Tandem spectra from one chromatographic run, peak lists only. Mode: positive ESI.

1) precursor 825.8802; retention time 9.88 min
'124.9953' '5'; '133.0833' '8'; '145.0701' '7'; '147.0464' '10'; '149.0439' '6'; '165.0543' '5'; '166.0896' '4'; '177.1112' '4'; '184.0729' '100'; '185.0762' '4'; '186.0806' '4'; '188.0961' '6'; '189.0963' '6'; '191.0742' '11'; '195.0459' '3'; '232.1364' '5'; '233.1205' '3'; '234.1274' '3'; '235.0980' '5'; '239.0930' '4'; '240.0909' '3'; '299.0665' '3'; '525.2932' '3'; '570.3116' '4'; '613.3464' '3'; '821.3826' '3'; '825.8712' '27'

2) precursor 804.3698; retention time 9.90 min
'125.0011' '5'; '133.0874' '6'; '144.0818' '6'; '145.0646' '5'; '146.9794' '8'; '147.0487' '18'; '148.0478' '5'; '168.0535' '6'; '177.1123' '5'; '184.0716' '100'; '185.0786' '14'; '189.0945' '9'; '191.0759' '4'; '195.0514' '9'; '221.1412' '6'; '239.0970' '5'; '283.9999' '6'; '285.1225' '5'; '299.0666' '7'; '299.1385' '24'; '300.1456' '8'; '310.3096' '4'; '355.0741' '4'; '481.2602' '4'; '582.2522' '4'; '625.5176' '7'; '748.5667' '5'; '804.3633' '39'

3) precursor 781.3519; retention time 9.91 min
'124.9990' '3'; '133.0855' '5'; '145.0683' '2'; '146.9809' '14'; '147.0455' '10'; '148.0490' '3'; '167.0572' '3'; '184.0721' '100'; '185.0713' '4'; '189.0892' '8'; '191.0744' '5'; '221.0833' '3'; '225.0462' '3'; '239.0957' '3'; '240.1180' '2'; '251.0740' '3'; '264.2635' '5'; '265.2735' '3'; '441.1929' '2'; '481.2596' '3'; '577.5240' '3'; '599.5081' '8'; '600.5076' '5'; '701.3906' '2'; '723.4950' '8'; '778.5767' '3'; '781.3433' '20'

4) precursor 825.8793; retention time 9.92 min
'144.0606' '3'; '145.0666' '5'; '146.9680' '3'; '147.0454' '29'; '148.0508' '5'; '166.0887' '3'; '177.1163' '5'; '179.1293' '3'; '184.0732' '100'; '185.0742' '5'; '189.0952' '7'; '191.0737' '7'; '195.0516' '4'; '195.0980' '4'; '221.1322' '3'; '225.0432' '4'; '226.0441' '4'; '234.1104' '3'; '236.1043' '3'; '241.0984' '5'; '299.0609' '3'; '307.2566' '3'; '309.2812' '4'; '349.1738' '3'; '355.0585' '4'; '359.0243' '6'; '570.3099' '3'; '823.6467' '4'; '825.8743' '22'

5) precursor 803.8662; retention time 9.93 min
'86.0978' '4'; '133.0856' '4'; '145.0651' '5'; '146.9791' '3'; '147.0481' '20'; '147.0999' '3'; '166.0895' '4'; '184.0732' '100'; '185.0753' '13'; '189.0910' '5'; '191.0775' '4'; '193.0777' '5'; '207.0266' '4'; '225.0404' '5'; '284.9965' '4'; '299.0616' '7'; '299.1385' '8'; '451.2139' '3'; '525.2754' '5'; '569.3091' '6'; '613.3547' '4'; '748.5660' '5'; '759.3948' '4'; '801.6215' '5'; '803.8555' '22'

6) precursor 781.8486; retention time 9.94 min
'86.0966' '2'; '103.0210' '2'; '133.0843' '4'; '146.9828' '13'; '147.0497' '10'; '184.0725' '100'; '191.0715' '3'; '249.0812' '2'; '264.2711' '5'; '283.1763' '2'; '355.0678' '2'; '359.0175' '2'; '481.2594' '3'; '577.5179' '4'; '599.4982' '7'; '600.4990' '2'; '637.5277' '3'; '723.4939' '5'; '724.4914' '4'; '781.8556' '12'

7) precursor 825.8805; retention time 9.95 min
'77.0045' '4'; '104.1087' '4'; '113.0613' '3'; '133.0852' '11'; '147.0492' '17'; '165.0598' '4'; '177.1138' '4'; '184.0408' '5'; '184.0724' '100'; '185.0755' '10'; '189.0982' '6'; '191.0745' '8'; '193.0676' '4'; '226.0391' '4'; '239.1480' '5'; '299.0597' '4'; '305.9875' '4'; '360.0314' '4'; '437.2325' '4'; '481.2593' '8'; '507.2785' '3'; '569.3002' '6'; '613.3390' '9'; '701.3918' '5'; '791.3984' '4'

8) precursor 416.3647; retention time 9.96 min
'93.0710' '2'; '123.0757' '3'; '124.0868' '3'; '135.0801' '3'; '138.0661' '3'; '139.0729' '2'; '150.0668' '25'; '151.0745' '100'; '152.0805' '15'; '163.0732' '3'; '164.0834' '3'; '176.0811' '3'; '177.0891' '8'; '191.1055' '28'; '192.1075' '5'; '205.1223' '5'; '416.3652' '11'

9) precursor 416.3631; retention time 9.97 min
'122.0746' '2'; '123.0793' '2'; '135.0797' '3'; '137.0623' '3'; '150.0667' '19'; '151.0746' '100'; '152.0788' '13'; '173.0972' '2'; '176.0804' '2'; '177.0907' '7'; '191.1066' '18'; '192.1128' '4'; '205.1216' '4'; '416.3628' '16'

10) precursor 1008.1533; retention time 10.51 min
'99.0484' '4'; '133.0837' '9'; '135.1205' '4'; '147.0456' '6'; '283.2608' '9'; '309.2783' '100'; '310.2852' '17'; '311.2842' '5'; '526.2881' '3'; '569.3126' '6'; '613.3444' '3'; '790.8854' '3'; '833.5614' '4'; '878.5739' '3'; '928.6003' '7'; '929.1353' '4'; '950.6210' '4'; '973.1490' '3'; '1005.4874' '4'; '1006.0917' '3'; '1008.1558' '53'

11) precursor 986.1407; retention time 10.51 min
'87.0461' '4'; '121.1006' '4'; '133.0676' '4'; '147.0439' '6'; '158.0885' '3'; '177.1101' '5'; '189.1080' '3'; '247.2448' '3'; '265.2600' '3'; '283.2596' '11'; '309.2796' '100'; '310.2437' '3'; '310.2855' '23'; '311.3043' '4'; '437.2372' '4'; '481.2672' '5'; '570.3136' '4'; '906.6124' '3'; '986.1412' '56'

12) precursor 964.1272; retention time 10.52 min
'133.0878' '6'; '149.1287' '5'; '283.2613' '6'; '305.1553' '8'; '309.2778' '100'; '310.2809' '15'; '334.1729' '6'; '463.2486' '6'; '526.3139' '5'; '813.4073' '6'; '964.1295' '87'

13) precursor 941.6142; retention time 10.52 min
'149.1268' '6'; '191.0649' '7'; '265.2490' '6'; '283.2599' '12'; '309.2770' '100'; '310.2794' '27'; '311.2993' '5'; '331.1762' '5'; '941.6074' '44'

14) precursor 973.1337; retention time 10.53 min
'133.0829' '4'; '145.0664' '7'; '147.0473' '8'; '221.1350' '8'; '283.2583' '20'; '309.2784' '100'; '310.2796' '15'; '657.3859' '5'; '973.1443' '17'

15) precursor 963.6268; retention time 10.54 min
'133.0859' '6'; '177.1101' '4'; '221.1089' '3'; '265.2310' '3'; '283.2638' '12'; '305.1545' '4'; '309.2773' '100'; '310.2820' '25'; '311.2900' '8'; '331.1680' '4'; '481.2637' '3'; '525.2837' '5'; '525.3896' '3'; '569.3156' '7'; '569.3934' '3'; '745.5002' '3'; '885.0656' '5'; '930.1317' '3'; '959.9060' '4'; '960.6333' '3'; '961.5940' '3'; '963.6301' '84'

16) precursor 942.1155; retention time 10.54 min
'121.0989' '4'; '133.0844' '7'; '191.0749' '7'; '263.1594' '5'; '283.2629' '14'; '284.2671' '6'; '309.2800' '100'; '310.2815' '34'; '507.2696' '6'; '525.2946' '4'; '829.4417' '4'; '862.5629' '4'; '942.1174' '98'

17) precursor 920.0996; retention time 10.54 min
'109.1019' '4'; '265.2555' '4'; '266.2597' '5'; '283.2639' '15'; '305.1528' '4'; '309.2254' '6'; '309.2772' '100'; '310.2793' '12'; '311.2808' '5'; '920.0967' '55'

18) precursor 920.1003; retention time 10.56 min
'99.0212' '4'; '111.1169' '5'; '133.0843' '5'; '144.0713' '8'; '149.1272' '4'; '155.0700' '6'; '163.1708' '5'; '283.2610' '6'; '284.2698' '4'; '299.0591' '6'; '305.1604' '6'; '309.2772' '95'; '310.2811' '38'; '311.2856' '8'; '569.3094' '5'; '657.4547' '4'; '902.3647' '4'; '920.0940' '100'

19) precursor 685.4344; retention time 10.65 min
'683.5106' '1'; '685.4344' '100'

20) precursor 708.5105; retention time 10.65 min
'197.0846' '3'; '225.0406' '4'; '383.1440' '3'; '439.1970' '12'; '440.2074' '7'; '495.2639' '100'; '496.2715' '37'; '497.2779' '12'; '551.3265' '100'; '552.2649' '4'; '552.3309' '31'; '553.3325' '9'; '607.3146' '4'; '607.3900' '87'; '608.3952' '38'; '609.4167' '8'; '663.3918' '6'; '663.4583' '48'; '664.4590' '18'; '665.4621' '5'; '705.9650' '3'

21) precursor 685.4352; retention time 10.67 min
'685.2297' '1'; '685.4341' '100'

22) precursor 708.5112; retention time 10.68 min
'383.1394' '3'; '439.2039' '19'; '440.1942' '6'; '442.2087' '2'; '495.2664' '100'; '496.2676' '29'; '551.2113' '4'; '551.3275' '96'; '552.2806' '2'; '552.3309' '29'; '553.3295' '7'; '607.3937' '59'; '608.3912' '31'; '609.3940' '5'; '663.3536' '3'; '663.4570' '47'; '664.4546' '19'; '665.4498' '6'; '687.4796' '3'; '708.5044' '3'

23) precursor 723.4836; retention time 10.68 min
'383.1335' '4'; '439.2022' '12'; '440.2068' '4'; '495.2663' '69'; '496.2705' '22'; '497.2679' '4'; '551.3286' '82'; '552.3326' '27'; '553.3367' '7'; '607.3906' '56'; '608.3950' '25'; '609.4033' '5'; '663.4550' '25'; '664.4555' '12'; '665.4638' '3'; '685.4354' '100'; '686.3484' '3'; '686.4377' '21'

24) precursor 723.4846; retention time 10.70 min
'184.0715' '4'; '439.2044' '15'; '440.2010' '6'; '495.2674' '53'; '496.2659' '19'; '497.2676' '3'; '551.2621' '4'; '551.3267' '48'; '552.3285' '15'; '553.3368' '3'; '607.2960' '2'; '607.3917' '42'; '608.3969' '20'; '609.3956' '3'; '663.4528' '17'; '664.4544' '5'; '665.4644' '2'; '685.4373' '100'; '686.4380' '18'

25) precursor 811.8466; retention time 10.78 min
'104.1078' '3'; '146.9795' '11'; '184.0736' '100'; '185.0736' '6'; '810.0220' '6'

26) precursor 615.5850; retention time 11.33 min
'559.5084' '11'; '615.5809' '100'

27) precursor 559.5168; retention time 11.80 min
'237.1068' '5'; '559.5216' '100'

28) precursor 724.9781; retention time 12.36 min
'121.9652' '2'; '282.8856' '3'; '562.0281' '2'; '582.0164' '14'; '594.8939' '2'; '601.9369' '2'; '602.0183' '8'; '617.9372' '3'; '622.0450' '4'; '637.9476' '4'; '661.9482' '2'; '663.9434' '6'; '665.9277' '3'; '681.9561' '15'; '683.8019' '3'; '683.8446' '2'; '683.9489' '29'; '684.9590' '4'; '685.9520' '9'; '701.9623' '100'; '702.9721' '17'; '703.9608' '43'; '704.9656' '4'; '711.9534' '22'; '713.9514' '6'; '724.9821' '5'

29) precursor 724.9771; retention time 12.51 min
'433.8775' '3'; '455.9684' '2'; '509.1901' '2'; '514.4035' '2'; '519.9986' '3'; '540.0016' '3'; '540.9865' '2'; '568.9979' '3'; '575.9478' '3'; '581.9493' '2'; '582.0172' '18'; '583.0082' '3'; '599.9268' '3'; '602.0239' '14'; '619.0264' '3'; '619.9481' '3'; '622.0287' '6'; '623.0283' '4'; '637.9683' '6'; '639.9586' '3'; '663.9402' '3'; '665.9423' '3'; '681.9479' '15'; '682.9715' '6'; '683.9450' '21'; '684.9448' '6'; '685.9453' '7'; '701.9630' '100'; '702.9668' '20'; '703.8937' '3'; '703.9607' '39'; '704.9426' '3'; '711.9611' '21'; '712.9623' '3'; '713.9465' '9'; '724.9720' '6'

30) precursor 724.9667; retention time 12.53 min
'246.8601' '4'; '562.0073' '4'; '565.4206' '3'; '571.1562' '3'; '581.9600' '3'; '582.0074' '18'; '583.0137' '3'; '601.9905' '3'; '602.0236' '6'; '622.0363' '8'; '637.9490' '3'; '638.9658' '3'; '639.9337' '3'; '643.9952' '3'; '661.9586' '3'; '663.9310' '4'; '681.9489' '12'; '683.9377' '24'; '684.9565' '8'; '685.9404' '7'; '701.8560' '3'; '701.9548' '100'; '702.9509' '15'; '703.9536' '34'; '704.9564' '3'; '711.9511' '19'; '712.9719' '4'; '713.9536' '6'; '724.9678' '6'

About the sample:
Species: Homo sapiens
Acquired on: maXis
Material: plasma
Dataset: S aureus infection biomarkers
MassIVE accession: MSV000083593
